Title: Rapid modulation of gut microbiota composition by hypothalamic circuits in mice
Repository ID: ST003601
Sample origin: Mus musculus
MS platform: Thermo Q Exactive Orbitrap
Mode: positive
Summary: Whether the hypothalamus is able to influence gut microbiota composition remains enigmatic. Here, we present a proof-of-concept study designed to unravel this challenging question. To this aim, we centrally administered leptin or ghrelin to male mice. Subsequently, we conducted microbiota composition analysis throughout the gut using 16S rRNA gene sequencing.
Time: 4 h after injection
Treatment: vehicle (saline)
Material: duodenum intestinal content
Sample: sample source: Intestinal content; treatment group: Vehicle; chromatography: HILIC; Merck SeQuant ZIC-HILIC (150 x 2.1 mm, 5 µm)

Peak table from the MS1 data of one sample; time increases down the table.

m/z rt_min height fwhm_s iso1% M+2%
597.3352 14.32 1.8e5 13 - -
184.1080 14.32 1.3e5 22 - -
181.9882 14.32 1.3e5 99 - -
226.0121 14.32 5.9e4 51 - -
374.3262 14.32 5.1e4 90 - -
87.0553 14.32 3.5e4 55 - -
373.2554 14.37 9.6e5 13 - -
123.0553 14.37 8.9e5 32 - -
115.0632 14.37 8.4e5 383 - -
227.1250 14.37 8.1e5 61 - -
359.2648 14.37 7.8e5 29 - -
536.2539 14.37 2.6e5 13 67 -
370.2083 14.37 2.2e5 19 - -
567.3611 14.37 1.9e5 19 - -
114.0342 14.37 1.9e5 45 - -
112.0506 14.37 1.7e5 376 - -
376.2955 14.37 1.6e5 222 - -
110.0595 14.37 1.4e5 19 - -
114.0729 14.37 1.2e5 170 - -
442.2483 14.37 1.1e5 16 - -
190.1437 14.37 8.3e4 125 - -
193.1316 14.37 8.0e4 45 - -
416.2614 14.37 7.8e4 22 - -
388.3052 14.37 6.4e4 115 - -
228.1956 14.37 5.4e4 45 - -
282.2787 14.37 5.4e4 32 - -
476.3062 14.37 4.8e4 26 - -
156.0656 14.37 4.0e4 42 - -
331.2336 14.43 1.5e6 16 17 -
340.1976 14.43 1.3e6 13 - -
287.1170 14.43 1.0e6 16 - -
269.1605 14.43 8.9e5 13 - -
385.2554 14.43 4.5e5 19 - -
354.2131 14.43 3.8e5 13 - -
274.2122 14.43 3.5e5 16 - -
359.2399 14.43 3.2e5 16 - -
166.1205 14.43 1.4e5 13 - -
432.2807 14.43 1.1e5 22 - -
224.0116 14.43 1.1e5 138 - -
423.2348 14.43 9.8e4 42 - -
458.2963 14.43 9.4e4 22 - -
431.1706 14.43 7.4e4 13 - -
241.6578 14.43 7.2e4 16 - -
152.0220 14.43 7.0e4 80 - -
229.1292 14.43 5.1e4 19 - -
178.1226 14.43 5.0e4 48 - -
145.0971 14.43 4.6e4 64 - -
300.2013 14.43 4.4e4 74 - -
300.2894 14.43 4.1e4 51 - -
150.0913 14.43 3.7e4 55 - -
114.0704 14.48 5.4e5 199 - -
86.0964 14.48 5.1e5 74 - -
388.2545 14.48 2.3e5 19 - -
92.0592 14.48 1.7e5 13 - -
103.0865 14.48 1.3e5 164 - -
271.1524 14.48 1.2e5 13 - -
154.0975 14.48 9.4e4 45 - -
133.0990 14.48 7.1e4 90 - -
472.2874 14.48 6.6e4 22 - -
177.1022 14.53 5.3e5 118 - -
86.0712 14.53 3.6e5 138 - -
89.0709 14.53 1.6e5 617 - -
326.1819 14.53 1.1e5 26 - -
132.1130 14.53 1.0e5 22 - -
139.0947 14.53 8.5e4 54 - -
446.2969 14.53 7.6e4 32 - -
146.1652 14.53 7.3e4 83 - -
183.1129 14.53 6.9e4 109 - -
123.0990 14.53 6.4e4 29 - -
302.1658 14.53 6.3e4 45 - -
78.0460 14.53 5.8e4 74 - -
149.0743 14.53 5.5e4 29 - -
185.0919 14.53 5.4e4 61 - -
400.2950 14.53 5.2e4 22 - -
202.1549 14.53 5.1e4 48 - -
92.1102 14.53 4.6e4 29 - -
179.1178 14.53 4.4e4 22 - -
164.1071 14.53 4.4e4 26 - -
186.0872 14.53 4.2e4 32 - -
230.1861 14.53 3.6e4 19 - -
170.1176 14.53 3.6e4 61 - -
152.0585 14.53 3.5e4 64 - -
389.1209 14.59 1.0e6 22 14 -
297.1320 14.59 9.2e5 22 - -
185.0708 14.59 7.6e5 19 - -
124.9998 14.59 6.9e5 19 - -
222.0290 14.59 6.6e5 19 - -
166.0263 14.59 2.9e5 13 - -
469.6629 14.59 1.9e5 16 - -
561.1963 14.59 1.3e5 16 49 -
91.7833 14.59 1.2e5 13 - -
140.0107 14.59 1.0e5 13 - -
485.6321 14.59 9.1e4 16 - -
652.7294 14.59 8.4e4 13 - -
200.1030 14.59 6.5e4 61 - -
242.1497 14.59 5.4e4 67 - -
199.0012 14.59 4.7e4 70 - -
361.2443 14.64 2.8e5 29 - -
83.0404 14.64 2.1e5 115 - -
151.0866 14.64 7.1e4 193 - -
124.0587 14.64 6.4e4 267 - -
786.5986 14.64 5.7e4 103 - -
83.0693 14.64 4.4e4 16 - -
278.1603 14.69 7.9e5 16 28 -
131.0815 14.69 3.3e5 38 - -
555.3135 14.69 3.2e5 16 - -
474.2665 14.69 2.3e5 13 - -
117.0658 14.69 2.0e5 38 - -
90.0519 14.69 1.5e5 54 - -
402.2704 14.69 1.3e5 22 - -
442.2766 14.69 8.7e4 22 - -
120.0905 14.69 3.7e4 54 - -
428.2864 14.75 1.1e6 16 17 -
214.6469 14.75 5.7e5 16 - -
114.0696 14.75 4.4e5 186 - -
60.0811 14.75 3.4e5 505 - -
437.2612 14.75 2.2e5 16 - -
389.2498 14.75 1.0e5 13 - -
427.1055 14.75 8.6e4 16 - -
199.1077 14.75 5.8e4 135 - -
363.2056 14.75 5.4e4 19 - -
380.3266 14.75 5.3e4 177 - -
425.3367 14.75 5.2e4 74 - -
92.0369 14.75 4.2e4 167 - -
269.1605 14.80 5.5e5 13 - -
79.0291 14.80 5.1e5 13 - -
383.2035 14.80 1.5e5 13 - -
176.1070 14.80 5.9e4 86 - -
274.0421 14.80 5.4e4 29 - -
118.0652 14.80 4.3e4 29 - -
154.1338 14.85 7.5e5 13 - -
83.0810 14.85 1.8e5 38 - -
110.0202 14.85 1.3e5 150 - -
322.1870 14.91 1.7e6 13 15 -
136.0481 14.91 4.1e5 22 - -
340.1794 14.91 1.8e5 13 - -
679.3515 14.91 1.7e5 13 - -
454.3019 14.91 1.0e5 26 - -
332.2370 14.91 9.3e4 19 - -
513.3131 14.91 6.4e4 22 - -
186.1235 14.91 6.2e4 29 - -
172.1332 14.91 4.2e4 35 - -
163.0794 14.91 3.7e4 26 - -
214.2530 14.91 3.6e4 26 - -
72.0809 14.96 7.1e5 77 - -
86.0964 14.96 7.0e5 26 - -
70.0653 14.96 3.0e5 118 - -
374.2394 14.96 2.9e5 13 - -
365.2181 14.96 1.8e5 13 - -
432.2810 14.96 1.8e5 16 - -
225.1232 14.96 1.6e5 13 - -
395.2285 14.96 1.6e5 10 - -
110.0600 14.96 1.5e5 54 - -
138.1157 14.96 1.4e5 19 - -
229.1546 14.96 1.2e5 48 - -
356.1924 14.96 1.1e5 13 - -
453.2452 14.96 1.1e5 22 - -
227.6547 14.96 1.0e5 32 - -
87.0440 14.96 9.1e4 35 - -
84.0664 14.96 8.0e4 71 - -
115.0724 14.96 7.1e4 99 - -
176.1029 14.96 5.8e4 35 - -
214.1185 14.96 4.8e4 412 - -
103.0543 14.96 4.5e4 48 - -
114.1276 14.96 4.2e4 32 - -
134.0446 14.96 3.9e4 13 - -
127.0503 14.96 3.9e4 67 - -
103.9553 15.01 3.9e4 132 - -
262.0504 15.07 5.9e5 13 - -
133.0277 15.07 2.6e5 13 - -
248.0215 15.07 1.7e5 10 - -
137.9832 15.07 1.5e5 16 - -
345.2239 15.07 1.1e5 19 - -
482.2718 15.07 7.8e4 13 - -
412.1127 15.07 6.1e4 22 - -
234.9468 15.07 5.2e4 22 - -
132.0768 15.12 1.3e6 45 4 -
123.0553 15.12 9.0e5 51 - -
371.2650 15.12 6.0e5 13 24 -
304.0224 15.12 3.4e5 22 - -
157.0608 15.12 3.1e5 22 - -
114.0716 15.12 2.6e5 157 - -
322.2121 15.12 2.5e5 13 - -
197.1033 15.12 2.4e5 16 - -
252.9769 15.12 2.0e5 13 - -
183.9651 15.12 8.9e4 29 - -
257.9321 15.12 8.7e4 19 - -
179.1287 15.12 8.3e4 42 - -
205.1546 15.12 7.8e4 16 - -
114.0766 15.12 6.4e4 132 - -
97.0396 15.12 6.4e4 1019 - -
271.0743 15.12 6.0e4 19 - -
496.3388 15.12 5.6e4 32 - -
78.0460 15.12 4.5e4 25 - -
219.1339 15.12 4.3e4 32 - -
142.0499 15.12 4.2e4 42 - -
294.2271 15.12 3.8e4 58 - -
62.0603 15.17 7.9e5 113 - -
294.1809 15.17 5.6e5 13 - -
227.1137 15.17 4.2e5 19 - -
192.1361 15.17 2.8e5 13 - -
169.0607 15.17 2.5e5 51 - -
357.2492 15.17 1.9e5 45 - -
142.9385 15.17 1.6e5 29 - -
389.2502 15.17 1.5e5 10 - -
383.2649 15.17 1.1e5 13 - -
171.0764 15.17 9.7e4 48 - -
196.0967 15.17 7.1e4 93 - -
217.1545 15.17 6.9e4 112 - -
93.0651 15.17 6.3e4 32 - -
123.0996 15.17 6.1e4 58 - -
116.0672 15.17 6.1e4 42 - -
211.1440 15.17 5.9e4 45 - -
154.0862 15.17 5.8e4 222 - -
156.0656 15.17 4.8e4 29 - -
118.0749 15.17 4.5e4 35 - -
137.1073 15.17 4.4e4 103 - -
181.0971 15.17 4.3e4 357 - -
300.2894 15.17 4.1e4 93 - -
154.9901 15.17 3.7e4 71 - -
146.0600 15.17 3.7e4 32 - -
361.1978 15.23 6.3e5 13 - -
331.2336 15.23 5.3e5 25 - -
428.2197 15.23 1.5e5 13 - -
345.2493 15.23 1.4e5 16 - -
600.3719 15.23 1.4e5 13 - -
389.2376 15.23 7.3e4 22 - -
166.1216 15.23 6.3e4 42 - -
326.0043 15.23 5.1e4 26 - -
212.1393 15.23 4.9e4 29 - -
137.0458 15.28 1.2e6 102 - -
114.0622 15.28 4.9e5 96 - -
175.1163 15.28 7.2e4 22 - -
220.1080 15.28 5.3e4 16 - -
178.1056 15.28 4.0e4 58 - -
218.1498 15.28 3.8e4 51 - -
95.0564 15.28 3.8e4 77 - -
227.1249 15.33 8.6e5 103 - -
72.0809 15.33 5.2e5 16 - -
121.0648 15.33 4.1e5 170 - -
326.1820 15.33 3.2e5 13 - -
256.1529 15.33 2.3e5 19 26 -
511.2986 15.33 1.5e5 16 - -
428.2613 15.33 1.1e5 16 - -
397.2190 15.33 9.8e4 16 - -
402.2456 15.33 6.9e4 22 - -
291.0325 15.33 5.0e4 39 - -
164.9205 15.33 4.9e4 26 - -
131.1204 15.33 4.4e4 132 - -
164.1070 15.33 4.2e4 67 - -
515.3186 15.33 4.1e4 29 - -
179.1175 15.33 4.1e4 32 - -
127.0584 15.33 3.6e4 39 - -
240.1705 15.39 1.4e6 16 12 -
319.1398 15.39 7.0e5 13 - -
286.1871 15.39 3.1e5 16 - -
359.2398 15.39 1.9e5 19 - -
184.1080 15.39 1.6e5 16 - -
114.0346 15.39 1.5e5 22 - -
81.0422 15.39 1.2e5 51 - -
570.3602 15.39 9.9e4 13 - -
471.2922 15.39 8.1e4 26 - -
200.1029 15.39 5.1e4 93 - -
485.3079 15.39 4.3e4 19 - -
189.1345 15.44 3.2e5 13 - -
416.2614 15.44 1.7e5 16 - -
146.6046 15.49 2.3e5 16 - -
352.1976 15.49 1.3e5 16 - -
499.2496 15.49 6.3e4 32 - -
317.2181 15.55 9.6e5 13 15 -
83.0630 15.55 4.5e5 29 - -
347.2285 15.55 3.3e5 16 - -
361.2441 15.55 3.3e5 16 - -
323.1822 15.55 2.2e5 16 - -
147.0434 15.55 2.1e5 13 - -
505.2799 15.55 2.0e5 16 - -
356.1924 15.55 1.3e5 16 - -
159.1128 15.55 1.3e5 16 - -
167.1179 15.55 8.7e4 16 - -
282.1785 15.55 6.6e4 13 - -
104.0706 15.60 7.5e5 13 - -
190.0974 15.60 5.0e5 16 - -
478.7436 15.60 3.1e5 13 41 -
442.2769 15.60 9.3e4 23 - -
444.2813 15.60 5.5e4 23 - -
95.0635 15.60 4.4e4 23 - -
158.9640 15.60 3.8e4 48 - -
383.2034 15.71 2.8e5 19 - -
400.2551 15.71 8.8e4 16 - -
90.0578 15.71 7.3e4 32 - -
473.2140 15.71 5.3e4 26 - -
110.0083 15.71 3.7e4 42 - -
151.0352 15.76 8.7e5 48 4 13
123.0553 15.76 8.0e5 16 - -
584.3401 15.76 5.6e5 13 37 -
357.2240 15.76 2.7e5 13 - -
387.2347 15.76 2.1e5 13 - -
374.2395 15.76 2.0e5 23 - -
324.2276 15.76 1.1e5 13 - -
188.1393 15.76 1.0e5 77 - -
148.9934 15.76 8.5e4 58 - -
544.2516 15.76 7.9e4 13 - -
199.9752 15.76 5.9e4 48 - -
458.2712 15.76 5.4e4 20 - -
186.0873 15.76 4.5e4 55 - -
168.0254 15.76 4.1e4 32 - -
134.0447 15.76 3.9e4 45 - -
139.9879 15.76 3.5e4 42 - -
255.1449 15.82 9.6e5 13 - -
111.0442 15.82 6.0e5 13 - -
72.0809 15.82 5.4e5 77 - -
464.2536 15.82 2.5e5 13 - -
165.0509 15.82 2.3e5 48 - -
258.1809 15.82 2.2e5 13 - -
152.0360 15.82 1.1e5 45 - -
414.2707 15.82 7.5e4 23 - -
440.2864 15.82 4.9e4 16 - -
80.9479 15.82 4.7e4 39 - -
347.2286 15.87 7.5e5 16 15 -
388.2548 15.87 4.4e5 16 - -
371.2398 15.87 1.6e5 23 - -
192.0617 15.87 1.2e5 39 - -
196.1808 15.87 1.1e5 16 - -
271.1523 15.92 3.0e5 16 - -
435.2344 15.92 8.0e4 16 - -
228.1283 15.92 7.6e4 154 - -
123.9408 15.92 5.0e4 64 - -
94.0451 15.92 4.9e4 39 - -
213.9829 15.92 3.7e4 39 - -
170.0923 15.98 1.7e6 19 7 -
107.9669 15.98 2.2e5 36 - -
418.2656 15.98 2.1e5 16 - -
492.2422 15.98 1.3e5 19 48 -
90.9766 15.98 1.0e5 32 - -
130.6022 15.98 8.8e4 19 - -
183.9886 15.98 7.0e4 154 - -
209.9460 15.98 6.5e4 71 - -
199.0012 15.98 5.9e4 93 - -
445.2761 15.98 5.8e4 19 - -
95.0635 15.98 4.3e4 52 - -
137.0509 15.98 4.1e4 42 - -
472.2876 15.98 3.5e4 13 - -
259.0856 16.03 8.3e5 16 - -
345.2241 16.03 4.5e5 16 - -
431.2608 16.03 8.2e4 13 - -
172.1080 16.03 5.8e4 90 - -
100.0393 16.03 3.7e4 45 - -
329.2179 16.08 1.3e6 13 14 -
343.2084 16.08 9.9e5 13 - -
141.1134 16.08 7.2e5 409 - -
359.2284 16.08 4.6e5 13 - -
324.1662 16.08 1.8e5 16 - -
174.1237 16.08 6.2e4 71 - -
123.0993 16.08 5.9e4 19 - -
185.0920 16.08 5.4e4 77 - -
300.2014 16.08 4.4e4 239 - -
138.0550 16.08 4.3e4 93 - -
178.0586 16.14 1.7e6 16 5 -
118.0791 16.14 1.2e6 16 - -
331.2084 16.14 7.6e5 13 - -
164.0846 16.14 7.1e5 16 - -
157.0738 16.14 5.8e5 16 - -
294.2173 16.14 3.8e5 16 - -
311.1457 16.14 2.9e5 13 - -
93.0448 16.14 1.7e5 19 - -
333.1276 16.14 1.7e5 13 - -
269.1352 16.14 1.6e5 13 - -
339.1423 16.14 1.1e5 16 - -
127.0325 16.14 1.1e5 116 - -
82.0524 16.14 1.0e5 23 - -
194.0325 16.14 8.4e4 13 - -
146.0812 16.19 1.2e6 48 - -
187.0698 16.19 4.7e5 16 - -
306.1590 16.19 3.7e5 16 - -
156.0821 16.19 3.4e5 16 - -
317.2179 16.19 2.9e5 13 - -
200.0405 16.19 2.8e5 19 - -
416.2613 16.19 2.6e5 16 - -
249.1449 16.19 1.9e5 35 - -
256.0012 16.19 1.5e5 19 - -
599.8559 16.19 1.3e5 13 66 -
156.0853 16.19 1.2e5 13 - -
114.0744 16.19 8.5e4 32 - -
115.0725 16.19 6.4e4 93 - -
212.1028 16.19 5.9e4 68 - -
116.0730 16.19 5.8e4 29 - -
471.2918 16.19 5.1e4 19 - -
197.1284 16.19 4.8e4 80 - -
396.3104 16.19 4.8e4 55 - -
138.0662 16.19 4.7e4 84 - -
90.0778 16.19 4.1e4 35 - -
168.0654 16.19 4.0e4 45 - -
179.1178 16.19 3.9e4 39 - -
154.0611 16.19 3.8e4 74 - -
208.1807 16.24 3.4e5 13 - -
409.2442 16.24 2.0e5 13 - -
497.2827 16.24 1.9e5 29 20 -
446.2718 16.24 1.8e5 13 - -
400.2296 16.24 1.8e5 13 - -
292.2016 16.24 1.3e5 13 - -
